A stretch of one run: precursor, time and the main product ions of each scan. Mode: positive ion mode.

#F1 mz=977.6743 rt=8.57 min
质荷比 相对强度
977.6733 100
976.1368 1
975.7198 2
975.6446 4
975.1160 1
974.9166 1
974.6454 10
973.6434 11
890.5762 1
227.2031 4

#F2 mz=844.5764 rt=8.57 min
质荷比 相对强度
844.5795 100
842.6284 11
842.0978 12
841.5439 17
840.6251 19
840.5500 21
803.4810 9
758.4783 9
283.2585 9
143.1064 10

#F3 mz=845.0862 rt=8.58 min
质荷比 相对强度
845.0806 100
843.5737 25
843.0753 11
842.5328 16
841.6263 15
841.5584 16
841.5302 12
321.2519 10
309.2802 16
117.0908 11

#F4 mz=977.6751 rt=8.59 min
质荷比 相对强度
977.6736 100
975.6374 6
974.6391 6
973.7292 5
973.6854 5
973.6347 9
891.0831 3
376.2000 2
228.2058 2
227.1975 3

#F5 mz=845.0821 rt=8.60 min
质荷比 相对强度
845.0827 100
843.5712 18
843.1002 5
842.5671 18
842.0948 12
842.0363 6
841.5607 26
841.0667 6
632.4492 6
309.2708 7

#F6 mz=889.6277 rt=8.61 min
质荷比 相对强度
889.6213 100
888.0826 4
887.6462 4
887.5719 5
886.6628 3
886.5987 10
885.6655 3
885.5864 10
326.2783 2
228.2083 3

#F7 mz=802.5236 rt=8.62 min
质荷比 相对强度
802.5188 100
800.5335 50
800.0362 16
799.6160 20
799.5460 37
799.0315 17
798.5303 20
798.4924 19
309.2822 28
305.2453 16

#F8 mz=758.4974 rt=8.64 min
质荷比 相对强度
758.5005 100
756.9850 24
756.5847 20
756.4911 15
755.9975 23
755.5386 27
754.9954 11
309.2796 19
233.1722 14
175.1302 13

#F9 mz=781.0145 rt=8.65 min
质荷比 相对强度
781.0058 100
779.5008 33
779.0348 22
778.5048 35
778.0377 16
777.5736 19
777.4867 22
311.2916 22
309.2748 21
175.1315 18

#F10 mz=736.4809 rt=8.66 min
质荷比 相对强度
736.4868 100
734.5457 13
734.4533 17
733.9896 12
733.4896 20
716.9763 12
477.3162 11
447.2881 13
310.2784 14
309.2793 40

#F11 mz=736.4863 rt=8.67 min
质荷比 相对强度
736.4851 100
734.5427 12
734.5035 14
734.4705 14
733.5165 11
733.0043 15
732.4502 12
311.2989 14
283.2596 11
261.2177 12

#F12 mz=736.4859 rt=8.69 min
质荷比 相对强度
736.4849 100
733.9778 13
733.5137 24
733.4633 12
732.9741 12
659.0967 12
305.2535 14
259.1765 14
251.1226 14
89.0600 13

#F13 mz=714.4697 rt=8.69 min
质荷比 相对强度
714.4684 100
712.4681 23
711.5115 22
711.4510 13
710.9755 12
621.4166 13
458.3005 13
283.2628 14
141.0985 25
97.0629 12

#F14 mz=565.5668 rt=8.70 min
质荷比 相对强度
565.5693 89
563.4278 24
563.3860 14
327.3387 25
311.3109 20
310.3104 59
309.3221 10
283.2824 14
282.2817 100
281.3003 10

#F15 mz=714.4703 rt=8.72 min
质荷比 相对强度
714.4708 100
712.9567 14
712.5063 11
712.4669 12
712.1401 14
711.5100 13
711.4208 18
710.9837 13
545.4268 11
83.0867 11

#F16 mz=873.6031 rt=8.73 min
质荷比 相对强度
873.6039 100
872.0610 18
871.6085 22
871.5589 16
870.5825 64
870.0688 44
869.5782 45
309.2762 15
307.1870 16
193.1187 14

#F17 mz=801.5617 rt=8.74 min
质荷比 相对强度
801.5703 100
800.0220 4
799.5757 11
799.5303 12
799.2146 3
798.6017 6
798.5389 9
798.2147 4
797.5363 5
309.2784 4

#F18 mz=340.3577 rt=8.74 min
质荷比 相对强度
340.3592 100
338.3374 40
338.2525 5
338.1916 5
321.1616 7
298.1529 6
295.1161 5
257.2578 7
193.0831 6
83.0860 8

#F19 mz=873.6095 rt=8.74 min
质荷比 相对强度
873.6047 100
871.6215 25
870.6047 25
870.5541 40
870.0860 36
870.0507 35
869.8849 16
869.6500 15
869.5988 20
869.5591 33

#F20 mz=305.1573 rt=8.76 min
质荷比 相对强度
305.1570 100
303.1395 4
262.8285 2
204.9652 2
190.9205 2
137.0629 2
135.0801 3

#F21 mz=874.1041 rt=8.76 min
质荷比 相对强度
874.0967 100
872.5890 15
871.6264 20
871.5786 17
871.0659 9
870.5596 25
870.0734 28
816.5156 5
793.9483 6
309.2762 8

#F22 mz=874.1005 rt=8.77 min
质荷比 相对强度
874.1069 100
872.5847 32
871.5674 30
871.1216 32
870.5659 34
870.0705 19
869.5797 9
323.2518 9
309.2803 18
117.0877 9

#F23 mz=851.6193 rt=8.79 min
质荷比 相对强度
850.0310 18
849.6377 17
849.5629 22
849.0576 29
848.5476 69
848.0600 100
847.5577 83
309.2801 22
233.1748 27
175.1327 23

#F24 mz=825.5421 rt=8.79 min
质荷比 相对强度
825.5461 100
824.0211 23
823.5338 31
823.0442 15
822.6101 14
822.5576 11
821.5279 12
438.7948 12
428.3018 12
309.2786 28

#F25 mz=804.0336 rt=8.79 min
质荷比 相对强度
804.0303 21
802.4728 10
802.0122 12
801.5602 100
801.0524 8
800.5443 15
799.5718 8
477.2869 8
308.2679 8
307.2621 16

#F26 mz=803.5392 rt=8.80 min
质荷比 相对强度
803.5289 75
802.0128 17
801.5629 100
800.5245 15
799.5939 9
799.5320 11
309.2787 18
307.2600 15
261.2272 8
175.1360 9

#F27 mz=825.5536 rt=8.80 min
质荷比 相对强度
825.5528 100
824.0275 23
823.5329 32
822.5508 19
821.5726 20
821.4967 11
309.2782 34
307.2657 11
175.1261 11
117.0956 11

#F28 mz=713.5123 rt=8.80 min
质荷比 相对强度
713.5185 100
711.4716 31
710.4703 11
709.9697 10
677.9082 10
600.6871 9
538.3047 11
309.2755 17
308.1262 8
133.0884 10

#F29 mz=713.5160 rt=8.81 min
质荷比 相对强度
713.5123 100
711.4885 18
710.9922 9
710.9490 8
709.9729 11
703.2831 6
441.3050 6
309.2827 17
307.2629 6
175.1328 12

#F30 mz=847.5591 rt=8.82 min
质荷比 相对强度
847.5627 100
846.0335 25
845.5993 33
845.5389 45
845.0871 29
844.5418 34
843.5741 34
291.2177 30
117.0883 31
115.0738 25

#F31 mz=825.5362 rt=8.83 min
质荷比 相对强度
825.5463 100
823.5697 15
823.5226 17
823.0630 10
822.5475 11
822.0432 9
821.5359 10
309.2807 15
307.2658 7
117.0926 7

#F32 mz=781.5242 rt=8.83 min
质荷比 相对强度
781.5134 100
780.0088 31
779.5028 53
778.6722 13
778.5427 18
778.0337 13
777.5728 13
775.4946 13
665.4769 11
309.2730 14

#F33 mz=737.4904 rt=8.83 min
质荷比 相对强度
737.4937 100
735.9788 74
735.5930 23
735.4831 67
734.9892 20
503.0999 20
309.2748 25
307.2635 22
227.2025 36
133.0842 21

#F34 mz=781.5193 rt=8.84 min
质荷比 相对强度
781.5169 100
780.0029 21
779.5934 15
779.5234 41
779.0539 9
778.5307 27
311.2977 16
309.2791 17
307.2587 22
283.2683 11

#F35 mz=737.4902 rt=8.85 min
质荷比 相对强度
737.4896 100
735.9785 61
735.4755 54
734.9857 23
734.4810 15
309.2783 31
307.2609 16
299.0622 17
283.2627 17
93.0706 12

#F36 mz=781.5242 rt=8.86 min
质荷比 相对强度
781.5184 100
780.0018 15
779.5997 6
779.5756 7
779.5144 25
779.0287 8
778.5173 18
777.5266 7
309.2786 15
307.2596 11

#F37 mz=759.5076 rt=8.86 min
质荷比 相对强度
759.5040 100
757.9974 18
757.7319 9
757.5085 40
756.5076 18
311.2881 10
309.2787 14
307.2693 10
237.1423 8
198.1287 9

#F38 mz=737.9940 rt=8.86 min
质荷比 相对强度
737.9926 100
736.4780 34
735.9800 62
735.4845 70
734.5214 13
311.2930 13
309.2762 15
307.2662 13
299.0627 27
262.2481 13

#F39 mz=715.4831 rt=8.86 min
质荷比 相对强度
715.4730 92
713.9679 44
713.5117 100
713.4531 72
712.4747 16
712.4065 17
309.2797 21
283.2628 12
133.0865 16
108.0848 13

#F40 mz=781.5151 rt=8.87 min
质荷比 相对强度
781.5187 100
780.0041 15
779.5060 15
779.0359 10
699.4864 7
527.3257 6
309.2823 29
307.2651 8
283.2524 7
117.0917 11

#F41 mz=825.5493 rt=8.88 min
质荷比 相对强度
825.5440 100
824.0403 14
823.5673 27
823.0474 26
822.5444 17
822.0334 19
737.9937 43
309.2747 38
307.2621 14
101.0601 30

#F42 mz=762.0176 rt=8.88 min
质荷比 相对强度
760.5052 26
760.0050 63
759.8398 4
759.5015 100
758.9894 9
758.5422 10
758.4900 13
309.2780 20
307.2638 9
177.1266 4

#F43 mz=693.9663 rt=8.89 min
质荷比 相对强度
693.9685 98
692.4515 97
691.9683 56
691.9476 47
691.5011 88
691.4476 100
690.4954 42
367.1119 46
227.2001 29
89.0606 41

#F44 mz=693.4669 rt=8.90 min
质荷比 相对强度
693.4619 100
691.9523 52
691.4514 56
361.2348 11
309.2798 27
307.2659 37
233.1813 10
227.1968 9
215.1819 9
108.0876 10

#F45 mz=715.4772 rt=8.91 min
质荷比 相对强度
715.4812 100
713.9666 23
713.5188 18
713.4609 14
712.4791 8
324.2671 5
311.2904 6
309.2809 19
307.2672 5
175.1363 5

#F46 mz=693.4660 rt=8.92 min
质荷比 相对强度
691.9490 55
691.5501 41
691.4633 100
690.4753 57
673.4678 39
413.2530 39
309.2873 73
307.2684 59
263.2463 48
111.1053 38

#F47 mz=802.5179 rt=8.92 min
质荷比 相对强度
802.5223 100
800.6232 29
800.5250 41
800.0673 19
799.5176 27
799.0312 20
715.9903 18
656.9370 18
309.2798 35
133.0871 19

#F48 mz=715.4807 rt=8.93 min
质荷比 相对强度
715.4791 100
713.9746 14
713.5189 22
713.4567 17
323.2613 9
311.2836 8
310.2848 10
309.2785 14
307.2643 9
263.2376 7

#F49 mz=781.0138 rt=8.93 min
质荷比 相对强度
781.0103 100
779.0351 23
778.5449 31
778.0322 22
777.5396 38
693.4747 23
409.2673 18
323.2516 27
309.2817 45
117.0897 31

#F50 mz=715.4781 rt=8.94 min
质荷比 相对强度
715.4781 100
713.9615 15
713.5082 13
713.4650 11
712.9744 6
310.2822 6
309.2812 15
307.2690 7
283.2006 5
175.1339 5

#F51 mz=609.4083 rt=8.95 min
质荷比 相对强度
609.4084 100
606.4697 10
606.4227 13
593.0663 10
589.5365 9
588.5377 13
477.3340 11
391.2014 11
329.2260 18
265.1710 11

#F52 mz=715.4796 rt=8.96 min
质荷比 相对强度
715.4771 100
713.9752 6
713.4599 14
712.4741 14
711.9908 11
310.2800 11
309.2806 13
307.2620 10
177.1131 6
115.0772 8

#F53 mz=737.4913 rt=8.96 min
质荷比 相对强度
737.4907 100
735.5199 17
735.4673 7
734.4871 8
323.2574 12
310.8830 7
309.2756 22
308.2702 8
283.2631 9
221.1350 8

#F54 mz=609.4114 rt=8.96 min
质荷比 相对强度
609.4084 100
607.3987 14
606.4568 11
554.3759 11
526.3588 17
524.6191 12
307.1833 11
267.1791 11
260.2370 10
138.1248 15

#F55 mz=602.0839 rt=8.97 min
质荷比 相对强度
599.7434 7
412.3635 22
411.3645 100
351.7241 10
273.1837 13
244.1677 8
186.1245 8
175.1461 7
161.1383 7
89.0665 7

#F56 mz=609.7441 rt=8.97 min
质荷比 相对强度
609.7488 100
607.4422 11
607.3751 6
606.4294 7
588.5309 9
424.3741 8
330.2361 9
285.2015 8
215.1414 10
175.1353 9

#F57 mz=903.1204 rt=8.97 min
质荷比 相对强度
903.1268 100
901.6019 18
901.0861 7
838.5905 7
825.5573 10
819.5294 7
803.0188 7
743.9707 8
309.2826 7
175.1286 7

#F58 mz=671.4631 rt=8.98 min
质荷比 相对强度
669.9340 60
669.5530 52
669.5237 64
669.4293 73
668.4660 42
395.3009 38
327.1373 38
309.2772 100
287.0065 41
101.0620 41

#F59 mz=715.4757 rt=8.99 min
质荷比 相对强度
715.4792 100
713.4976 9
713.0023 6
712.4928 11
496.3304 7
438.2894 9
309.2780 18
307.2631 7
233.1735 9
108.0859 9

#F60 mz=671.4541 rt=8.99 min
质荷比 相对强度
671.4528 100
669.9337 15
669.4879 15
669.4237 19
482.9693 12
422.2942 12
287.1749 14
239.1961 12
166.0836 16
113.1311 12

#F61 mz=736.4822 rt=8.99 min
质荷比 相对强度
736.4821 100
734.5021 14
733.5053 11
733.0089 11
496.2937 9
323.2646 23
309.2826 33
235.1694 10
187.1528 10
117.0912 17

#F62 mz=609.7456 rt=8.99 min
质荷比 相对强度
609.7469 100
606.7134 11
606.4166 16
588.5356 19
291.2142 10
285.2062 10
267.1476 12
247.8252 13
146.9814 17
87.0455 12

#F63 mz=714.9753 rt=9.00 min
质荷比 相对强度
714.9731 90
712.0056 38
711.4857 35
711.1672 35
459.7201 39
437.2328 38
310.2859 65
309.2822 100
177.1113 41
87.0520 41

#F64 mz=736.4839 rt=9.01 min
质荷比 相对强度
736.4815 100
734.5104 9
733.5302 26
732.4664 9
725.6835 8
650.3503 9
309.2778 16
293.1761 10
268.9443 11
265.1618 8

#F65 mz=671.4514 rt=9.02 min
质荷比 相对强度
671.4476 100
669.9343 17
669.4539 20
668.9894 17
668.9640 17
668.4293 15
651.9581 15
424.2787 13
309.2763 37
283.2657 23

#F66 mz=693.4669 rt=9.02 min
质荷比 相对强度
693.4633 100
691.5059 10
691.4415 9
690.4976 14
654.1953 7
653.5404 7
323.2592 8
309.2908 8
184.1389 9
133.0853 15

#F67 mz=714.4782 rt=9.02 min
质荷比 相对强度
714.4763 100
712.5598 17
711.5552 17
711.4152 13
565.0297 17
438.3001 12
389.2566 20
327.7345 13
309.2781 38
133.1025 11

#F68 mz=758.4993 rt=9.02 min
质荷比 相对强度
758.4983 100
756.5065 22
756.0209 12
755.5555 17
705.8281 12
531.3030 11
309.2797 26
187.1467 12
177.1151 17
117.0895 11

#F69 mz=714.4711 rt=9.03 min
质荷比 相对强度
714.4711 100
712.0027 13
711.5731 9
711.4786 15
309.2744 20
307.2618 14
245.2348 8
157.1062 13
135.1041 8
117.0918 12

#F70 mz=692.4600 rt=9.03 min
质荷比 相对强度
692.4619 100
690.5240 28
690.4905 43
689.5397 27
688.9507 37
309.2759 68
307.2693 40
255.1282 22
164.1003 21
133.0859 32

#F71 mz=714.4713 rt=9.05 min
质荷比 相对强度
714.4731 100
712.4590 14
711.9763 14
711.4380 16
525.3578 13
431.2686 15
408.2365 14
311.1487 14
309.2779 21
273.1884 21

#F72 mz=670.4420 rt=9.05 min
质荷比 相对强度
670.4421 100
668.3104 22
666.9502 24
657.8871 24
629.3708 22
322.6932 26
318.6708 24
316.2020 25
209.0786 31
191.1328 24

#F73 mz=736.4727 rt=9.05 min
质荷比 相对强度
734.5234 48
734.4798 47
734.0108 72
733.5606 75
733.4988 74
732.9904 68
485.2961 52
309.2723 100
283.2661 45
134.0873 37

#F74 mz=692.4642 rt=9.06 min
质荷比 相对强度
692.4699 100
690.4897 24
689.9667 18
689.5295 26
689.4714 43
665.0197 21
352.2423 23
309.2730 47
236.1586 17
190.9022 19

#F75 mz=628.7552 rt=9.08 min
质荷比 相对强度
628.7563 100
625.4499 29
619.0105 21
596.3593 23
263.2472 23
201.1659 21
191.9095 23
166.1269 25
157.0951 25
155.0642 25

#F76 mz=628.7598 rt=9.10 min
质荷比 相对强度
628.7564 100
626.4158 21
625.4778 12
625.3146 16
322.2471 19
309.2824 16
307.2632 19
227.1837 10
108.0836 11
89.0614 11

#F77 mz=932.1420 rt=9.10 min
质荷比 相对强度
932.1455 100
930.6254 65
929.6605 29
928.6876 25
849.0558 16
847.5508 19
762.4725 15
325.2742 23
309.2798 16
175.1279 16

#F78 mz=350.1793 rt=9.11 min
质荷比 相对强度
348.2861 57
347.1651 43
333.1945 100
293.1852 50
290.8344 37
268.0489 54
233.8948 43
227.0364 59

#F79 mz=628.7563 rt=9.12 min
质荷比 相对强度
628.7645 100
626.9191 16
626.4223 30
625.4978 11
625.4592 9
360.2604 9
267.1773 9
133.0840 13
99.0764 13
81.0715 11

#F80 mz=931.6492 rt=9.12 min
质荷比 相对强度
931.6400 100
929.6680 16
929.5769 7
928.1635 11
927.7386 9
874.6516 6
845.0612 10
187.1318 7
176.1371 7
175.1321 6

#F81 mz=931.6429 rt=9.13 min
质荷比 相对强度
931.6447 100
929.6763 14
929.1639 8
929.1122 9
928.5045 9
927.6134 8
881.2678 8
849.5539 7
847.5522 13
309.2786 8

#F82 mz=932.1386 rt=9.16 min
质荷比 相对强度
932.1471 100
930.6161 17
929.7048 11
929.6552 10
929.5909 9
928.5947 14
854.5530 10
848.0549 12
838.4786 8
645.3785 9

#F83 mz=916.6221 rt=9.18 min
质荷比 相对强度
916.6218 100
914.9413 31
914.6016 29
913.6501 31
894.1077 36
893.6334 38
505.3510 31
283.2582 42
244.1653 32
233.1775 30

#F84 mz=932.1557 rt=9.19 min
质荷比 相对强度
932.1464 100
930.6508 16
929.6710 22
929.1603 12
928.6564 10
849.0660 8
847.5402 11
817.5215 10
629.0946 8
244.1530 8

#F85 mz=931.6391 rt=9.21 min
质荷比 相对强度
931.6422 100
929.7005 16
929.6573 16
929.1688 11
928.6750 13
928.6393 13
881.5415 10
880.2769 9
847.5781 14
844.5551 9

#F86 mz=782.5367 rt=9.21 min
质荷比 相对强度
782.5251 100
780.5188 22
780.0103 15
779.5845 22
779.5396 38
779.0076 20
307.2649 20
195.1505 28
157.1252 16
117.0926 17

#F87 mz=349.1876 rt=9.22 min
质荷比 相对强度
349.1871 100
347.1654 15
335.0898 3
293.2854 5
281.0622 3
233.0915 3
141.0624 4
137.0607 4

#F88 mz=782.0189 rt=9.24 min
质荷比 相对强度
782.0278 100
780.5060 26
780.2126 20
779.6257 21
779.0421 27
777.9642 21
743.2486 22
311.2902 30
308.2776 20
117.0867 25

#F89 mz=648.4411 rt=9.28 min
质荷比 相对强度
648.4442 100
646.4428 13
645.4517 10
465.2873 9
333.1883 10
329.2245 11
319.1544 9
234.1511 9
175.1285 9
157.1030 12

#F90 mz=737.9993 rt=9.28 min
质荷比 相对强度
737.9963 100
736.4852 31
735.5806 15
735.0145 15
734.5102 21
515.8067 12
467.3080 13
312.2880 13
311.2937 14
309.2723 15

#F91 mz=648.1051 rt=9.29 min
质荷比 相对强度
648.1064 100
646.4669 13
645.9565 10
645.5206 11
645.4525 9
644.9336 25
443.7828 10
267.1773 11
117.0908 11
108.0862 11

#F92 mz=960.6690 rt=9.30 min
质荷比 相对强度
960.6584 100
958.6499 27
958.0156 21
957.6713 34
957.6300 16
957.1462 30
956.7587 20
874.6001 16
847.5513 29
655.4332 16

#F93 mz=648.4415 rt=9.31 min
质荷比 相对强度
648.4388 100
646.7882 7
645.4760 12
645.1943 6
644.9278 8
621.4113 6
587.5622 6
505.3350 6
476.3369 5
329.2331 7

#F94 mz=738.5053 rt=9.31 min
质荷比 相对强度
738.4957 100
736.9891 48
736.5118 30
736.4739 67
735.5742 36
735.5053 34
735.0081 26
572.4387 27
307.2648 36
137.1096 27

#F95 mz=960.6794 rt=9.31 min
质荷比 相对强度
959.1343 100
958.6103 75
958.5770 63
958.3295 80
957.9992 86
956.6268 58
919.9219 54
872.5785 71
849.5433 59
215.1473 56

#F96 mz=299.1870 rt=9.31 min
质荷比 相对强度
286.0747 51
284.0694 51
256.0757 88
253.1180 61
241.0665 100
229.1442 80
223.0963 49
210.0781 49
184.8909 46
125.1328 63

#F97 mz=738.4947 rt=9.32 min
质荷比 相对强度
738.4927 100
736.7937 15
736.1958 20
735.5673 20
735.5143 28
526.4153 15
409.2724 15
233.1758 18
225.1194 15
195.8065 17

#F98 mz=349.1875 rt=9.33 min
质荷比 相对强度
349.1846 100
347.2185 3
347.1772 9
294.8694 4
203.1873 5
181.0816 4

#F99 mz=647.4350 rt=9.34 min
质荷比 相对强度
647.4318 100
645.5091 30
644.9294 68
644.4533 27
643.6977 26
627.5355 32
583.4238 27
215.1340 24
123.0419 26
117.0880 23

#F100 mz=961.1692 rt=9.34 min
质荷比 相对强度
961.1647 100
959.6581 52
959.2111 16
958.8796 10
958.3211 13
957.9941 10
957.6267 16
851.5527 10
346.2990 15
219.2195 10

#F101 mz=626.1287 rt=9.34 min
质荷比 相对强度
624.0339 21
623.0312 100
622.0295 12
541.0128 5
246.9244 5

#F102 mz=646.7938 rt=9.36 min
质荷比 相对强度
646.7970 46
645.1890 44
644.6762 40
643.9915 58
643.4982 45
409.2753 46
401.9425 34
267.1707 34
181.0953 34
117.0893 100

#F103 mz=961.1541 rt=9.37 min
质荷比 相对强度
961.1539 100
958.7319 12
958.6647 20
958.1221 8
957.6691 14
957.6031 9
913.5951 8
734.4478 9
728.5010 9
309.2820 8

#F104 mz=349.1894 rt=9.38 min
质荷比 相对强度
347.2655 38
347.1804 100
329.0029 29
315.1835 32
305.1683 29
176.9724 25
171.1042 37
165.0444 25
137.1095 50
85.0305 43

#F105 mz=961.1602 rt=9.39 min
质荷比 相对强度
961.1688 100
959.6331 25
958.6744 20
958.3286 12
957.9929 13
957.6362 14
957.1456 12
792.6214 14
692.4551 11
290.8733 11

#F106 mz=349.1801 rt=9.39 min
质荷比 相对强度
349.1850 100
347.1926 7
333.2017 4
251.2045 3
209.1040 2
204.9179 2
198.1268 3
153.0902 3
152.9912 3
151.0973 4

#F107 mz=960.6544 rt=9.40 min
质荷比 相对强度
960.6660 100
959.0321 9
958.6557 18
958.3381 18
957.6847 13
879.5927 8
570.3391 8
518.2567 8
291.2180 8
215.1363 9

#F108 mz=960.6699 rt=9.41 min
质荷比 相对强度
960.6619 100
959.0425 9
958.7136 9
958.6474 10
958.6032 9
958.1788 11
957.6444 9
956.5800 16
273.6948 9
117.0908 9

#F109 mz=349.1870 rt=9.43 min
质荷比 相对强度
349.1850 100
347.1910 9
293.1965 4
264.0020 4
236.0845 4
207.0597 4
199.0507 3
193.0752 4
182.0806 7
107.0866 5

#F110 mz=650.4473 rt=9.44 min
质荷比 相对强度
650.4521 14
648.7771 64
648.4401 72
648.1042 100
647.7676 19
647.4327 22
647.3556 20
373.2569 8
215.1475 12
175.1333 8

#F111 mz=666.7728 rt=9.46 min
质荷比 相对强度
663.5229 67
617.1226 75
563.3703 76
557.0341 100
551.3477 80
495.2675 76
385.2314 63
263.1443 63
247.1628 63
179.0728 65

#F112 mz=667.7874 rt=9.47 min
质荷比 相对强度
667.7886 100
666.2020 30
665.9596 29
665.4435 40
664.4985 11
348.2248 13
243.1554 12
157.1263 11
133.0839 17
99.0809 13

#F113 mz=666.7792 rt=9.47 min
质荷比 相对强度
666.7866 100
663.4689 32
460.3217 23
445.3162 31
217.0986 31
193.7735 29
117.0907 66
87.0816 25
85.0716 23
79.0620 25

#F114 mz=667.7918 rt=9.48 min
质荷比 相对强度
667.7883 100
666.1998 31
665.9691 13
665.4473 22
665.3232 11
659.5542 9
498.0187 8
273.1834 11
157.1243 8
108.0828 10

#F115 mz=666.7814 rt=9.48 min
质荷比 相对强度
666.7847 100
664.4671 46
664.3333 39
596.9533 35
466.8145 46
440.2449 36
371.2389 48
314.2008 48
302.8268 35
291.2258 45

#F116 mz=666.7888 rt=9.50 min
质荷比 相对强度
664.4575 76
498.3897 74
385.2420 100
285.2782 91
243.1586 74
239.9111 72
225.0737 76
215.1490 76
117.0931 70
87.0385 85

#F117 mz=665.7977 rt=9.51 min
质荷比 相对强度
663.4914 47
663.4441 74
607.3964 55
551.3292 100
431.2880 48
327.0765 46
244.1704 60
215.1436 58
137.1086 45
117.0916 53

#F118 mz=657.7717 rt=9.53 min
质荷比 相对强度
657.7751 100
655.4261 20
654.4094 19
554.3951 18
363.9108 14
313.1972 23
267.1760 31
247.8265 19
157.1011 19
108.0886 20
